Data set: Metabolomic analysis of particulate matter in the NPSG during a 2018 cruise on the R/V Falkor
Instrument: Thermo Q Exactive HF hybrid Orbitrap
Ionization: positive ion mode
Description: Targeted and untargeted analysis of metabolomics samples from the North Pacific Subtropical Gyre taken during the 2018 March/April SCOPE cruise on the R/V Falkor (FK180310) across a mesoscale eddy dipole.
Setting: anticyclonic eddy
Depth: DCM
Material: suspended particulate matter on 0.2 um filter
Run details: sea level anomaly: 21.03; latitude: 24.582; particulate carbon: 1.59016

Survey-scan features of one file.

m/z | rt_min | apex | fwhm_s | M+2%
350.965 | 13.85 | 4.9e4 | 24 | -
264.144 | 13.87 | 8.4e4 | 249 | -
199.133 | 13.87 | 7.1e4 | 316 | -
279.159 | 13.87 | 5.9e4 | 50 | -
304.978 | 13.87 | 5.3e4 | 51 | -
221.117 | 13.87 | 3.9e4 | 9 | -
335.189 | 13.87 | 3.8e4 | 6 | -
269.035 | 13.88 | 2.2e5 | 274 | -
115.123 | 13.88 | 1.8e5 | 406 | -
70.066 | 13.88 | 1.5e5 | 592 | -
98.097 | 13.88 | 1.1e5 | 480 | -
290.196 | 13.88 | 8.0e4 | 254 | -
334.222 | 13.88 | 6.2e4 | 177 | -
185.154 | 13.88 | 6.1e4 | 93 | -
207.073 | 13.88 | 5.1e4 | 55 | -
249.185 | 13.88 | 4.7e4 | 7 | -
112.062 | 13.88 | 4.3e4 | 11 | -
95.050 | 13.91 | 1.0e5 | 78 | -
225.207 | 13.91 | 7.4e4 | 132 | -
285.030 | 13.91 | 5.3e4 | 20 | -
278.212 | 13.91 | 4.5e4 | 109 | -
154.005 | 13.91 | 4.2e4 | 6 | -
124.112 | 13.91 | 3.8e4 | 12 | -
137.133 | 13.91 | 3.3e4 | 5 | -
146.081 | 13.93 | 8.9e4 | 236 | -
169.050 | 13.93 | 8.0e4 | 258 | -
197.154 | 13.93 | 7.0e4 | 146 | -
231.123 | 13.93 | 4.3e4 | 74 | -
218.103 | 13.93 | 4.1e4 | 7 | -
226.180 | 13.94 | 7.8e4 | 210 | -
297.049 | 13.94 | 6.1e4 | 33 | -
436.254 | 13.94 | 5.2e4 | 163 | -
83.086 | 13.94 | 4.5e4 | 15 | -
281.920 | 13.96 | 3.9e4 | 5 | -
173.117 | 13.97 | 4.0e4 | 9 | -
183.034 | 13.99 | 6.1e4 | 138 | -
231.116 | 13.99 | 4.7e4 | 24 | -
216.123 | 14.00 | 4.3e4 | 21 | -
225.123 | 14.00 | 4.2e4 | 19 | -
226.108 | 14.00 | 4.1e4 | 7 | -
127.112 | 14.00 | 3.9e4 | 12 | -
218.139 | 14.02 | 8.6e4 | 167 | -
184.181 | 14.02 | 4.3e4 | 17 | -
101.108 | 14.02 | 3.7e4 | 8 | -
104.082 | 14.02 | 3.5e4 | 6 | -
100.113 | 14.04 | 2.0e5 | 433 | -
141.139 | 14.04 | 9.7e4 | 482 | -
195.025 | 14.04 | 8.4e4 | 52 | -
142.086 | 14.04 | 4.6e4 | 18 | -
390.249 | 14.04 | 4.5e4 | 15 | -
212.212 | 14.04 | 4.5e4 | 6 | -
84.081 | 14.04 | 4.1e4 | 24 | -
143.154 | 14.05 | 9.7e4 | 462 | -
159.017 | 14.05 | 6.8e4 | 185 | -
294.155 | 14.05 | 3.5e4 | 10 | -
352.233 | 14.08 | 5.4e4 | 10 | -
232.118 | 14.08 | 4.2e4 | 18 | -
227.212 | 14.08 | 4.1e4 | 17 | -
73.065 | 14.11 | 1.2e5 | 686 | -
272.970 | 14.13 | 4.4e4 | 29 | -
335.189 | 14.13 | 4.2e4 | 24 | -
408.259 | 14.13 | 4.0e4 | 17 | -
354.940 | 14.13 | 3.8e4 | 6 | -
418.244 | 14.14 | 5.3e4 | 63 | -
150.027 | 14.14 | 4.1e4 | 26 | -
143.004 | 14.17 | 6.2e4 | 160 | -
350.965 | 14.17 | 4.4e4 | 9 | -
324.077 | 14.17 | 4.1e4 | 9 | -
119.069 | 14.17 | 3.7e4 | 19 | -
179.054 | 14.19 | 8.4e4 | 380 | -
230.175 | 14.19 | 4.1e4 | 10 | -
332.207 | 14.21 | 7.6e4 | 152 | -
172.097 | 14.21 | 5.8e4 | 277 | -
360.238 | 14.21 | 4.4e4 | 55 | -
295.191 | 14.21 | 3.7e4 | 14 | -
156.983 | 14.22 | 5.7e4 | 360 | -
207.102 | 14.22 | 5.2e4 | 28 | -
286.165 | 14.22 | 4.7e4 | 32 | -
249.185 | 14.22 | 4.1e4 | 22 | -
140.015 | 14.22 | 3.8e4 | 15 | -
356.280 | 14.22 | 3.5e4 | 11 | -
143.107 | 14.22 | 3.4e4 | 27 | -
184.105 | 14.24 | 4.8e4 | 48 | -
113.096 | 14.24 | 4.2e4 | 28 | -
90.055 | 14.24 | 3.9e4 | 31 | -
107.050 | 14.24 | 3.8e4 | 19 | -
243.207 | 14.24 | 3.7e4 | 8 | -
344.207 | 14.24 | 3.4e4 | 10 | -
94.546 | 14.25 | 2.2e5 | 21 | -
189.160 | 14.25 | 7.8e4 | 22 | -
220.118 | 14.25 | 5.0e4 | 104 | -
350.181 | 14.25 | 4.7e4 | 113 | -
273.170 | 14.25 | 4.3e4 | 6 | -
153.102 | 14.25 | 4.1e4 | 14 | -
221.117 | 14.25 | 3.7e4 | 15 | -
260.186 | 14.25 | 3.7e4 | 10 | -
140.067 | 14.25 | 3.5e4 | 11 | -
308.170 | 14.27 | 9.3e4 | 230 | -
232.191 | 14.28 | 3.9e4 | 9 | -
63.064 | 14.31 | 1.0e5 | 368 | -
